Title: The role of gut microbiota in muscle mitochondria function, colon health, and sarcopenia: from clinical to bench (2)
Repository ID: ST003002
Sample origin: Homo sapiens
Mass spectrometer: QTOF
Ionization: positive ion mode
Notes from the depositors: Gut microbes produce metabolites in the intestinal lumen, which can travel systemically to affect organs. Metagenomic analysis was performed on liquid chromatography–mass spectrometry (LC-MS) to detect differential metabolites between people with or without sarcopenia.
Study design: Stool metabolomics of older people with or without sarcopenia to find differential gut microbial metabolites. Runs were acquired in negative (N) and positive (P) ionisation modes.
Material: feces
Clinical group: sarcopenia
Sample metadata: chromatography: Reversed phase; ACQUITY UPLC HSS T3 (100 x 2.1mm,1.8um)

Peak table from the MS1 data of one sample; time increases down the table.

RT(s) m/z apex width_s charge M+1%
641 393.261 1.0e3 5 - -
641 353.269 4.4e2 6 - -
641 327.202 2.6e2 5 - -
642 531.386 1.2e3 9 1 40
642 584.431 5.9e2 4 - -
642 283.175 5.1e2 8 - -
642 427.356 2.7e2 7 - -
642 239.149 5.4e2 11 - -
643 399.308 1.5e3 8 - -
643 560.368 1.2e3 11 1 29
643 350.326 6.1e2 7 - -
643 660.292 5.9e2 21 - -
643 355.281 5.6e2 7 - -
643 151.096 5.5e2 8 - -
644 444.338 6.9e2 8 - -
645 195.122 5.4e2 9 - -
645 429.372 3.6e2 2 - -
645 462.365 3.2e2 3 - -
646 779.541 7.4e2 4 - -
647 377.326 5.6e2 8 - -
647 499.339 2.6e2 6 - -
647 433.290 4.4e2 2 - -
647 400.311 3.7e2 6 - -
648 409.378 5.1e2 2 - -
649 431.359 5.3e2 3 - -
649 594.283 1.2e3 3 1 52
649 385.292 3.3e2 7 - -
650 158.964 2.8e2 13 - -
650 319.263 1.4e3 6 1 25
650 551.264 1.1e3 4 1 40
650 417.240 7.7e2 7 - -
650 299.294 5.6e2 4 - -
651 550.256 6.3e2 4 - -
651 361.273 1.0e3 7 - -
653 600.417 1.0e3 3 1 46
653 424.363 3.5e2 5 - -
653 107.967 2.7e2 3 - -
654 185.115 6.2e2 4 - -
654 227.126 1.1e3 5 - -
655 350.326 2.4e2 2 - -
655 87.044 5.4e2 7 - -
656 531.274 1.1e3 4 1 37
656 548.300 5.9e2 3 - -
656 314.305 3.5e2 2 - -
656 615.486 2.7e2 5 - -
656 339.289 9.1e2 4 - -
656 673.534 3.5e2 15 - -
657 439.357 1.1e3 3 1 36
657 428.316 5.8e2 3 - -
657 377.265 2.7e2 2 - -
658 457.350 1.3e3 4 1 23
659 654.331 1.0e3 3 1 43
659 637.303 5.9e2 3 - -
659 659.286 4.0e2 2 - -
659 429.332 4.1e2 10 - -
659 427.356 3.5e2 10 - -
660 394.331 6.9e2 2 - -
660 419.278 6.7e2 3 - -
660 323.295 3.8e2 2 - -
660 279.232 3.2e2 7 - -
660 461.361 5.3e2 10 - -
660 325.310 3.6e2 2 - -
661 402.269 4.3e2 3 - -
661 158.964 3.2e2 7 - -
661 600.416 6.1e2 3 - -
661 501.355 4.5e2 5 - -
662 445.367 4.4e2 11 - -
662 282.279 1.4e3 3 - -
662 483.380 3.6e2 2 - -
663 531.386 3.7e2 9 - -
664 305.283 1.3e3 4 - -
664 365.305 8.2e2 5 - -
665 672.524 5.4e2 10 - -
666 628.498 9.6e2 12 - -
667 499.339 1.4e3 5 1 32
667 369.297 5.0e2 2 - -
667 663.454 2.7e2 4 - -
667 459.346 1.1e3 6 1 29
667 394.295 8.1e2 3 - -
667 399.250 4.6e2 2 - -
669 419.256 5.5e2 9 - -
669 589.428 5.4e2 9 - -
669 321.279 5.0e2 4 - -
669 686.504 3.8e2 3 - -
669 323.295 3.8e2 2 - -
669 633.455 3.6e2 5 - -
669 398.326 1.0e3 8 - -
669 545.401 7.5e2 7 - -
670 501.375 9.7e2 11 1 32
670 642.477 4.0e2 2 - -
671 584.472 1.1e3 17 1 37
671 481.364 3.9e2 2 - -
672 511.360 9.6e2 3 - -
672 461.361 4.1e2 6 - -
673 379.281 1.4e3 3 - -
673 417.299 7.1e2 7 - -
673 607.278 4.0e2 3 - -
674 535.269 1.1e3 3 - -
674 569.274 1.1e3 3 1 33
674 483.381 9.1e2 5 - -
674 551.264 5.0e2 2 - -
674 443.347 4.7e2 6 - -
674 425.377 3.7e2 2 - -
674 568.265 3.6e2 2 - -
674 582.246 3.4e2 4 - -
675 443.388 3.7e2 3 - -
675 584.262 1.4e3 6 1 44
675 581.239 4.1e2 4 - -
675 484.383 3.2e2 3 - -
677 295.263 8.0e2 4 - -
677 355.284 5.6e2 5 - -
677 497.424 5.6e2 11 - -
678 457.349 1.4e3 11 - -
678 413.324 8.4e2 8 - -
678 195.122 4.0e2 5 - -
679 408.368 1.1e3 8 1 30
679 239.148 3.7e2 7 - -
679 369.297 3.7e2 6 - -
680 107.967 3.7e2 4 - -
680 364.342 3.7e2 7 - -
680 556.441 3.6e2 27 - -
680 600.467 2.7e2 13 - -
681 429.335 7.0e2 6 - -
681 394.353 5.3e2 19 - -
681 87.044 4.3e2 13 - -
682 303.268 1.4e3 9 1 30
683 89.060 2.9e2 4 - -
685 443.276 1.6e3 3 1 22
685 438.321 1.3e3 3 1 35
685 586.277 7.2e2 7 1 41
685 226.180 3.4e2 2 - -
685 301.253 3.2e2 2 - -
685 694.140 2.4e2 3 - -
685 158.963 3.0e2 4 - -
686 381.300 3.0e2 2 - -
687 468.388 3.8e2 20 - -
688 592.266 1.1e3 3 - -
688 227.126 1.5e3 13 - -
689 107.967 4.4e2 10 - -
690 185.115 9.8e2 13 - -
691 443.337 4.7e2 20 - -
692 512.415 4.3e2 27 - -
692 165.091 1.3e3 4 - -
692 663.453 4.5e2 29 - -
693 370.295 7.4e2 4 - -
693 442.351 3.0e2 5 - -
694 447.288 1.6e3 5 1 29
694 339.345 4.9e2 7 - -
694 417.336 3.4e2 4 - -
696 455.314 1.5e3 6 1 28
696 415.320 8.8e2 15 1 34
696 418.342 3.5e2 2 - -
696 396.347 3.1e2 4 - -
697 341.305 1.1e3 4 - -
698 461.285 4.0e2 2 - -
698 381.297 7.4e2 5 - -
699 94.041 5.0e2 206 - -
701 443.336 6.1e2 8 - -
701 501.372 3.9e2 10 - -
701 403.281 4.4e2 5 - -
702 401.266 5.6e2 4 - -
702 685.434 3.9e2 13 - -
702 575.412 3.0e2 3 - -
702 383.313 5.2e2 3 - -
702 413.324 3.9e2 8 - -
702 453.332 2.9e2 6 - -
703 429.319 3.1e2 5 - -
703 531.386 4.5e2 5 - -
704 158.964 3.5e2 10 - -
704 694.138 2.4e2 3 - -
704 461.265 5.9e2 4 - -
705 399.307 4.0e2 12 - -
705 303.268 6.1e2 2 - -
706 586.277 3.6e2 5 - -
706 663.453 3.9e2 16 - -
707 421.292 3.5e2 7 - -
708 584.472 2.6e2 6 - -
708 405.297 1.6e3 8 1 26
709 512.416 2.9e2 5 - -
709 443.344 6.0e2 7 - -
709 483.344 5.4e2 5 - -
712 614.482 3.8e2 18 - -
714 87.044 3.2e2 10 - -
714 229.141 2.6e2 6 - -
716 589.297 6.4e2 10 - -
716 438.378 3.3e2 16 - -
717 429.334 5.3e2 10 - -
717 585.270 4.1e2 7 - -
717 399.308 2.5e2 3 - -
717 482.404 4.4e2 18 - -
717 496.420 3.0e2 12 - -
718 694.140 2.7e2 6 - -
718 470.331 2.7e2 2 - -
719 673.538 2.6e2 3 - -
721 399.307 3.3e2 5 - -
721 695.520 5.9e2 9 - -
722 570.915 8.1e2 4 - -
722 529.890 1.3e3 4 1 34
722 535.269 4.9e2 3 - -
723 101.071 4.2e2 2 - -
723 158.964 4.1e2 23 - -
723 130.159 6.5e2 13 - -
723 443.336 5.6e2 11 - -
724 469.328 1.2e3 9 1 28
724 80.948 1.1e3 4 - -
724 229.141 4.2e2 6 - -
724 130.108 3.7e2 2 - -
724 531.385 3.1e2 2 - -
725 271.973 1.0e3 2 - -
725 184.889 7.5e2 2 - -
725 485.358 4.6e2 3 - -
725 244.954 7.3e2 2 - -
726 560.368 3.7e2 2 - -
728 247.004 1.5e3 2 - -
728 278.955 8.3e2 2 - -
728 403.281 7.3e2 2 - -
728 82.998 9.8e2 2 - -
728 480.978 9.6e2 2 - -
728 436.944 5.6e2 3 - -
729 282.014 1.2e3 2 - -
729 578.958 8.8e2 9 - -
729 457.283 8.6e2 4 - -
729 354.941 8.1e2 9 - -
729 342.960 4.0e2 9 - -
729 556.964 1.0e3 3 - -
729 555.251 3.6e2 3 - -
729 736.946 3.1e2 4 - -
729 200.023 2.9e2 4 - -
730 654.944 1.4e3 4 - -
730 315.006 1.1e3 5 - -
730 418.946 8.7e2 4 - -
730 345.053 3.6e2 5 - -
730 532.926 3.0e2 4 - -
730 432.926 1.6e3 4 - -
730 159.970 1.5e3 8 - -
730 187.064 8.0e2 8 - -
730 590.914 7.4e2 4 - -
730 175.028 6.7e2 5 - -
730 434.922 5.9e2 3 - -
730 888.916 5.7e2 2 - -
730 512.929 4.8e2 4 - -
730 576.933 4.8e2 3 - -
730 812.932 4.2e2 3 - -
730 592.909 3.5e2 2 - -
731 158.997 1.5e3 7 - -
731 315.963 6.1e2 6 - -
731 356.940 8.0e2 8 - -
731 514.929 3.9e2 6 - -
731 200.996 3.0e2 2 - -
732 199.001 6.9e2 7 - -
732 374.938 6.0e2 11 - -
732 100.957 3.3e2 6 - -
732 261.101 2.6e2 5 - -
732 98.962 1.2e3 8 - -
732 69.994 5.6e2 9 - -
733 102.969 6.7e2 14 - -
734 456.941 3.8e2 10 - -
734 280.954 3.2e2 5 - -
736 381.297 5.0e2 11 - -
736 278.954 4.6e2 10 - -
737 502.973 3.7e2 5 - -
739 104.993 1.1e3 10 - -
739 344.984 7.1e2 8 - -
740 130.159 3.7e2 27 - -
741 272.937 4.4e2 5 - -
744 80.948 6.5e2 5 - -
744 115.957 4.3e2 3 - -
744 74.932 7.1e2 3 - -
745 87.044 8.6e2 15 - -
746 159.992 3.2e2 4 - -
747 163.133 1.4e3 18 - -
747 107.070 6.0e2 14 - -
749 100.076 3.5e2 19 - -
749 89.060 5.8e2 17 - -
750 338.967 5.1e2 6 - -
750 262.981 3.7e2 6 - -
750 104.993 8.2e2 11 - -
753 177.948 2.8e2 5 - -
757 107.967 4.7e2 19 - -
757 102.969 4.1e2 15 - -
758 159.992 4.2e2 14 - -
758 80.948 3.0e2 7 - -
758 272.937 3.0e2 3 - -
759 86.061 3.9e2 15 - -
760 82.998 3.1e2 11 - -
761 98.962 3.6e2 10 - -
765 218.974 4.3e2 22 - -
768 136.922 1.4e3 22 - -
772 142.938 4.7e2 19 - -
772 194.963 4.8e2 23 - -
773 130.966 3.3e2 8 - -
774 116.437 6.9e2 10 - -
775 144.982 9.0e2 38 - -
775 90.936 4.4e2 33 - -
775 81.938 3.7e2 7 - -
776 115.957 2.7e2 2 - -
777 87.938 6.7e2 32 - -
777 164.920 2.8e2 5 - -
778 146.978 5.1e2 67 - -
779 71.930 3.1e2 4 - -
781 128.951 2.7e2 4 - -
782 115.955 3.8e2 4 - -
784 115.957 3.4e2 6 - -
784 86.061 2.7e2 3 - -
788 218.925 4.7e2 48 - -
788 126.999 2.6e2 4 - -
789 193.973 2.8e2 3 - -
789 67.936 2.6e2 4 - -
789 100.957 4.0e2 46 - -
789 56.966 3.9e2 13 - -
790 160.949 2.9e2 3 - -
791 100.077 3.5e2 6 - -
794 61.527 3.2e2 7 - -
794 71.930 2.5e2 3 - -
794 259.939 2.8e2 11 - -
795 108.962 7.3e2 42 - -
795 234.890 3.7e2 47 - -
796 55.935 3.9e2 28 - -
796 116.928 2.4e2 4 - -
796 85.943 3.2e2 22 - -
796 91.015 3.1e2 10 - -
797 295.956 3.2e2 6 - -
797 350.902 3.2e2 8 - -
798 100.076 2.8e2 18 - -
799 145.966 3.3e2 4 - -
800 159.033 2.9e2 4 - -
800 86.061 3.5e2 13 - -
800 113.951 3.1e2 6 - -
803 194.963 3.4e2 6 - -
804 67.936 2.6e2 4 - -
805 90.949 3.1e2 4 - -
805 116.438 2.9e2 2 - -
806 158.940 4.1e2 3 - -
806 56.966 3.5e2 4 - -
807 81.938 2.9e2 6 - -
809 130.159 3.1e2 4 - -
810 140.951 4.6e2 52 - -
810 158.019 3.9e2 17 - -
810 86.061 3.2e2 6 - -
811 116.927 3.2e2 6 - -
812 170.982 3.4e2 6 - -
812 118.910 2.6e2 5 - -
813 131.974 3.6e2 18 - -
813 116.437 2.5e2 4 - -
814 184.045 3.0e2 10 - -
815 100.973 3.7e2 3 - -
816 240.988 2.9e2 4 - -
818 55.935 3.7e2 8 - -
819 191.971 2.3e2 4 - -
820 131.974 3.2e2 19 - -
820 148.976 3.2e2 2 - -
820 86.061 3.3e2 9 - -
822 170.981 3.2e2 4 - -
823 129.956 2.8e2 4 - -
824 54.987 3.1e2 4 - -
826 118.910 3.1e2 8 - -
828 265.895 2.6e2 3 - -
828 87.938 5.0e2 4 - -
830 101.008 3.9e2 25 - -
831 183.953 2.7e2 5 - -
831 100.957 3.9e2 10 - -
831 234.889 3.5e2 10 - -
